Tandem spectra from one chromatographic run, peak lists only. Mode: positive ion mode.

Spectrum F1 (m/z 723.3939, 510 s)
strong (>30%): 723.3928
medium (5-30%): 667.3146 721.4882
weak (<5%): 122.1097 128.1459 346.2025 443.0663 555.1953 593.2623 611.2686 621.3093 668.3315 685.4300 721.5182

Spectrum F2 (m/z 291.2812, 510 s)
strong (>30%): 157.1062 165.0947 227.1649 262.9958

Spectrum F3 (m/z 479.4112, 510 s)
strong (>30%): 91.0549 107.0543 121.1006 167.1093 187.1512 205.1561 223.1618 239.2313 461.3853 462.4024 477.3695
medium (5-30%): 223.1231 261.1515 463.3920

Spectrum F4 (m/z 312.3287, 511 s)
strong (>30%): 149.0522 161.0961 214.2232 250.2241 251.2066 271.2667 272.2723 279.1009 293.2589 295.2345 296.2942

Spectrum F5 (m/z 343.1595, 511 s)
strong (>30%): 163.0763 341.3595
medium (5-30%): 137.0818 162.0660 247.2369 270.1773 283.2642 284.2975 285.2939 286.2957 287.3027 341.1912 341.2437 341.2943

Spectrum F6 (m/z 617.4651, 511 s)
strong (>30%): 335.2129 615.4543 617.4657
medium (5-30%): 105.0749 222.1238 305.2223 317.1997 319.2260 337.2227 369.1558 599.4064 599.4504 615.3403 615.6568

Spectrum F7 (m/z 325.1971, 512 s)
strong (>30%): 111.1102 156.9528 191.1012 247.2489 265.2216 270.3322 283.2701 323.1714 323.3104

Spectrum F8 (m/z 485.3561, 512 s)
strong (>30%): 485.3596
medium (5-30%): 182.1536 187.1577 202.1725 222.1801 271.2457 465.3582 467.2734 483.3189 483.3773
weak (<5%): 170.1418 187.1465 297.7954 370.3829

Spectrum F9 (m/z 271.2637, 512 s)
strong (>30%): 103.0659 105.0711 125.0798 165.1286 193.0030 208.0707 230.2263 252.1901

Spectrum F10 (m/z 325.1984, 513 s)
strong (>30%): 325.2020
medium (5-30%): 147.0762 187.1861 305.1642 323.3332
weak (<5%): 97.1043 169.1208 171.1561 197.0591

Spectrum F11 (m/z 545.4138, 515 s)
strong (>30%): 545.4119
medium (5-30%): 95.0504 133.0946 175.0991 177.1364 184.0259 193.1340 195.0977 221.1370 314.2573 414.3843 455.3096 528.4270 543.4725

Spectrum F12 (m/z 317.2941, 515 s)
strong (>30%): 105.0354 149.0565 149.0793 162.0168 317.2943
medium (5-30%): 163.0605 171.0979 183.1753 187.1476 189.1136 221.2062 263.2364 275.2528 298.2570

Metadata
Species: Homo sapiens
Acquired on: maXis
Method: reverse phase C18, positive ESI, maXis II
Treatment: decomposition of donor body outdoors
Extract: 80% methanol
Material: skin swab
Clinical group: deceased
Study: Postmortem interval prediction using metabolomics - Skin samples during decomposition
